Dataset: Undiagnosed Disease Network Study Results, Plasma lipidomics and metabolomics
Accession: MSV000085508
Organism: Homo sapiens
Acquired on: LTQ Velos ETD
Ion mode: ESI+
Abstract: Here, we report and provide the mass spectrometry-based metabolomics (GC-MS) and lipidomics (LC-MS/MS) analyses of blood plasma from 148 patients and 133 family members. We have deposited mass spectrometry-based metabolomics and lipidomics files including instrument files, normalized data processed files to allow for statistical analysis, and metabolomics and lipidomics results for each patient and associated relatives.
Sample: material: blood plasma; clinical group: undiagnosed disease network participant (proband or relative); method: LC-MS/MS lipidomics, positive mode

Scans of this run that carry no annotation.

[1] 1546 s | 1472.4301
357.357:56; 1201.300:42; 1408.837:73; 1422.411:162; 1423.293:999; 1428.403:44

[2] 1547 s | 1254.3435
295.254:228; 343.209:85; 485.673:241; 602.453:82; 749.689:70; 770.394:224; 885.606:70; 907.641:218; 913.745:128; 920.953:246; 985.129:83; 998.799:249; 1011.032:221; 1023.300:302; 1033.798:107; 1037.880:151; 1078.081:236; 1096.035:223; 1115.441:152; 1121.127:90; 1123.096:152; 1124.074:84; 1186.810:199; 1192.129:161; 1193.202:128; 1195.070:86; 1195.710:77; 1196.918:137; 1207.250:175; 1209.168:550; 1211.114:381; 1213.885:123; 1234.878:86; 1236.939:999; 1237.911:463; 1239.959:115

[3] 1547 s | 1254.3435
739.786:153; 838.635:116; 920.032:256; 920.849:95; 963.936:74; 979.974:67; 1013.990:245; 1057.184:117; 1063.856:210; 1072.317:545; 1077.825:83; 1081.288:128; 1082.039:420; 1096.962:249; 1115.036:366; 1117.376:80; 1122.768:48; 1124.569:130; 1135.000:236; 1163.885:102; 1167.196:49; 1169.032:429; 1177.946:118; 1180.546:76; 1194.276:216; 1205.216:356; 1207.148:70; 1208.700:628; 1213.685:999; 1219.142:43; 1235.760:670; 1236.951:508

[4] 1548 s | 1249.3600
589.107:255; 745.562:292; 785.530:107; 830.047:130; 895.460:175; 913.634:262; 915.729:496; 957.813:102; 1027.214:470; 1033.882:85; 1039.389:252; 1052.050:98; 1089.937:103; 1096.087:131; 1107.545:302; 1112.216:307; 1130.054:235; 1168.056:152; 1187.306:93; 1189.371:560; 1190.903:743; 1200.505:417; 1201.842:263; 1203.060:224; 1203.727:201; 1208.829:133; 1211.558:314; 1213.718:293; 1231.207:999; 1232.302:149

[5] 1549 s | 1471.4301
372.245:68; 904.217:48; 1051.210:78; 1383.479:50; 1421.209:162; 1422.338:999; 1452.909:45

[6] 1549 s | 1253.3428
660.512:90; 685.335:123; 711.430:199; 752.726:94; 876.063:81; 895.935:205; 918.957:134; 931.083:134; 946.856:92; 990.766:84; 999.166:114; 1038.821:144; 1108.210:99; 1109.064:120; 1120.797:328; 1121.619:101; 1138.855:95; 1148.041:94; 1153.163:111; 1162.689:223; 1164.998:198; 1167.826:87; 1168.965:434; 1175.642:142; 1181.538:108; 1193.023:741; 1193.725:138; 1195.817:139; 1196.848:150; 1206.812:301; 1207.822:153; 1208.831:157; 1210.792:109; 1222.553:92; 1234.787:999; 1235.803:821

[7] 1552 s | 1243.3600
606.595:160; 650.271:149; 1028.019:44; 1035.523:104; 1058.940:89; 1059.797:64; 1131.018:132; 1160.054:170; 1165.853:69; 1183.946:67; 1189.200:79; 1190.262:73; 1191.837:131; 1207.227:183; 1208.816:142; 1214.523:204; 1224.342:155; 1226.151:999; 1226.926:292

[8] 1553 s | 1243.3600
991.863:112; 1014.818:41; 1085.131:56; 1110.840:72; 1183.148:47; 1184.724:44; 1192.886:66; 1193.812:53; 1194.903:56; 1197.249:74; 1199.056:93; 1200.738:72; 1206.960:56; 1207.857:114; 1210.925:43; 1214.184:101; 1225.017:999; 1225.982:577; 1241.589:60

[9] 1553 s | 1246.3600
559.682:129; 625.547:321; 892.672:93; 897.663:425; 898.491:377; 912.249:135; 913.847:231; 1011.831:53; 1024.415:57; 1043.850:109; 1056.128:109; 1071.935:66; 1114.914:136; 1116.259:204; 1124.764:49; 1158.107:342; 1189.195:104; 1200.544:146; 1205.688:95; 1206.787:279; 1208.882:257; 1218.953:217; 1227.871:938; 1228.720:999; 1229.742:120; 1230.518:115

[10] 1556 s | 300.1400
98.939:199; 129.951:208; 134.975:45; 136.972:56; 144.005:40; 145.092:87; 179.001:114; 182.101:315; 186.012:44; 212.269:46; 212.942:165; 225.059:212; 226.163:52; 227.289:61; 236.122:133; 240.113:314; 240.984:51; 254.187:69; 258.114:94; 258.977:145; 282.118:661; 283.131:999

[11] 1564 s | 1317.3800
904.846:199; 952.083:136; 967.819:290; 1047.051:290; 1054.021:285; 1068.045:381; 1073.911:140; 1085.102:511; 1147.215:331; 1158.085:228; 1218.293:215; 1227.774:114; 1229.007:300; 1258.998:302; 1260.116:425; 1264.348:201; 1267.260:596; 1273.772:139; 1299.129:999; 1299.965:120

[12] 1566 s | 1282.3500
267.135:120; 282.104:303; 283.103:121; 284.027:214; 285.109:207; 300.017:163; 325.007:180; 327.160:239; 328.174:167; 328.977:202; 341.055:390; 342.172:275; 342.976:354; 345.015:205; 355.007:812; 356.108:697; 357.144:824; 358.094:361; 359.169:647; 360.126:139; 417.088:140; 417.981:188; 429.111:495; 430.205:807; 431.055:999; 432.029:582; 433.054:620; 434.166:222; 504.052:188; 505.093:353; 506.034:591; 507.090:553; 578.523:124; 581.215:207; 823.766:120; 1265.101:157

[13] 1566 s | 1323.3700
459.354:408; 585.235:125; 614.274:394; 628.700:415; 681.673:150; 682.360:98; 700.597:258; 883.891:92; 895.177:113; 940.555:163; 958.557:682; 971.799:165; 973.970:222; 980.896:189; 984.704:115; 1051.063:117; 1063.606:439; 1079.165:245; 1101.871:108; 1112.835:128; 1135.964:160; 1207.074:66; 1221.255:134; 1246.215:324; 1263.198:422; 1264.133:320; 1266.462:412; 1273.318:353; 1277.839:350; 1280.224:352; 1281.468:754; 1286.849:363; 1294.665:573; 1305.357:999; 1306.049:751; 1306.902:441

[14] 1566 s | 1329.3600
363.374:298; 439.177:508; 591.396:903; 667.551:461; 859.467:167; 921.447:230; 925.996:386; 1004.791:570; 1013.334:67; 1073.021:410; 1077.131:196; 1081.459:121; 1087.880:625; 1124.873:279; 1151.030:203; 1177.700:173; 1191.286:259; 1191.979:168; 1197.558:348; 1199.111:392; 1210.400:620; 1244.134:182; 1244.813:136; 1252.794:283; 1266.033:541; 1268.886:104; 1269.986:874; 1271.013:504; 1275.965:371; 1278.867:638; 1283.636:384; 1293.419:183; 1310.886:999; 1311.533:155

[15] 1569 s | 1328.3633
627.566:151; 648.442:252; 726.509:158; 842.701:310; 897.994:97; 907.723:276; 915.778:345; 950.292:269; 970.147:350; 993.014:123; 996.485:85; 1023.949:200; 1038.152:211; 1063.031:242; 1075.880:230; 1082.035:124; 1120.118:207; 1133.954:320; 1166.437:232; 1227.756:801; 1240.280:781; 1243.103:148; 1254.273:126; 1267.553:615; 1269.097:999; 1269.792:190; 1271.239:666; 1274.024:159; 1278.674:166; 1279.805:597; 1281.279:222; 1298.065:920; 1300.200:98; 1301.842:519; 1310.023:385; 1311.000:342

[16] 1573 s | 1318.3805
529.034:86; 627.371:306; 737.478:227; 817.605:271; 848.604:88; 854.513:378; 866.839:258; 916.799:100; 938.252:113; 970.962:94; 977.766:196; 1033.068:415; 1043.805:264; 1068.802:148; 1073.858:123; 1091.854:148; 1116.193:81; 1134.358:353; 1160.349:81; 1161.520:104; 1183.408:112; 1193.240:95; 1229.132:163; 1247.681:133; 1251.578:494; 1259.619:717; 1260.632:354; 1265.612:430; 1267.097:135; 1269.481:145; 1275.378:459; 1280.847:222; 1281.836:80; 1288.763:108; 1301.571:999; 1303.093:409

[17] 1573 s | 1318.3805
829.564:67; 873.032:114; 924.870:48; 984.022:80; 1077.375:113; 1114.044:77; 1186.710:43; 1221.262:41; 1232.719:41; 1257.311:80; 1267.791:49; 1269.867:199; 1272.157:119; 1283.080:131; 1287.335:92; 1289.806:117; 1300.034:999; 1301.196:614; 1301.866:189; 1308.922:306

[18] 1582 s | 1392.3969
992.832:113; 996.369:258; 1057.974:311; 1302.973:999; 1325.833:95; 1327.342:275; 1355.653:166; 1370.174:195

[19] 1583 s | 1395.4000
1328.052:352; 1336.360:999; 1343.043:601; 1345.894:252; 1348.879:682; 1377.059:191; 1378.125:528

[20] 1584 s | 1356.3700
149.045:932; 151.907:394; 221.085:999; 225.043:866; 259.724:414; 276.943:319; 281.052:471; 343.016:682; 359.021:409; 361.036:409; 425.868:315; 425.901:310; 559.580:366

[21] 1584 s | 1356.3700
281.006:91; 283.093:216; 324.981:122; 326.041:184; 326.925:111; 327.970:178; 329.885:75; 341.043:133; 342.032:370; 342.937:438; 343.982:233; 344.953:187; 347.949:193; 355.059:652; 356.026:614; 356.998:999; 358.115:405; 359.061:88; 371.269:78; 414.986:83; 428.390:124; 429.100:433; 430.042:445; 431.066:882; 432.093:421; 433.045:252; 434.135:284; 502.972:86; 504.052:98; 504.977:408; 505.940:158; 507.203:182; 1040.448:102; 1297.641:95; 1322.003:98; 1327.190:127

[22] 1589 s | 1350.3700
94.077:59; 99.046:51; 101.988:56; 147.066:152; 149.045:460; 158.094:54; 207.032:206; 221.085:841; 225.043:501; 230.150:52; 239.096:222; 245.038:66; 256.168:54; 267.001:97; 281.051:776; 285.010:222; 299.061:554; 315.352:51; 341.018:586; 344.976:114; 355.070:999; 359.030:376; 396.241:51; 400.982:183; 415.035:319; 418.994:63; 429.091:232; 429.950:52; 432.843:51; 473.210:56; 541.682:57; 561.676:51; 675.796:68; 1078.096:54; 1237.825:55; 1291.712:64

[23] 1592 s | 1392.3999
357.127:40; 381.288:202; 441.277:81; 773.616:59; 792.318:41; 952.929:429; 1007.012:98; 1043.724:58; 1060.273:211; 1063.864:200; 1095.433:145; 1111.031:63; 1122.214:94; 1134.767:71; 1137.077:93; 1153.031:120; 1174.072:96; 1177.982:76; 1230.080:62; 1257.814:89; 1288.340:120; 1303.000:138; 1306.280:184; 1308.543:55; 1326.965:55; 1332.285:63; 1333.122:326; 1334.297:196; 1335.285:44; 1344.284:108; 1350.912:290; 1358.151:207; 1365.536:42; 1374.852:999; 1376.044:768

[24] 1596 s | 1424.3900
324.929:165; 326.881:98; 340.953:352; 354.998:647; 358.945:51; 369.012:48; 414.974:87; 429.024:999; 502.447:45; 503.125:405; 577.111:53

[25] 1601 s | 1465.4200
758.559:388; 906.449:287; 1375.952:411; 1393.591:264; 1404.961:999; 1406.135:294; 1415.884:467; 1419.141:275; 1447.112:589; 1447.950:77; 1449.046:108

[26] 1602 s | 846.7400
546.398:65; 547.406:164; 548.421:317; 549.409:339; 550.406:98; 551.405:92; 572.440:44; 573.389:90; 574.406:122; 575.437:144; 599.419:61; 600.447:221; 601.418:293; 811.627:114; 828.843:81; 829.638:999

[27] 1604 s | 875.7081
573.490:102; 593.446:158; 595.457:999; 596.443:94; 597.470:171; 599.484:72; 619.462:76; 621.476:732; 622.469:70; 623.548:52

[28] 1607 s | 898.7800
598.482:101; 599.510:171; 600.531:270; 601.511:295; 602.519:88; 603.520:78; 863.732:70; 880.838:143; 881.760:999

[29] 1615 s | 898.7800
597.517:53; 598.473:148; 599.482:198; 600.480:173; 601.501:237; 602.491:186; 603.512:175; 863.685:81; 880.846:146; 881.717:999

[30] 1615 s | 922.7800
573.413:59; 575.502:121; 576.464:219; 577.478:145; 599.447:165; 601.496:171; 623.479:186; 625.518:295; 627.513:76; 649.474:44; 651.504:65; 887.705:72; 904.864:64; 905.727:999
